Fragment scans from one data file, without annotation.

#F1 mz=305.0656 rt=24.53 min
248.0298|2, 275.0208|23, 277.0316|1, 279.0989|1, 290.0393|28, 291.0476|6, 292.0515|1, 305.0667|100
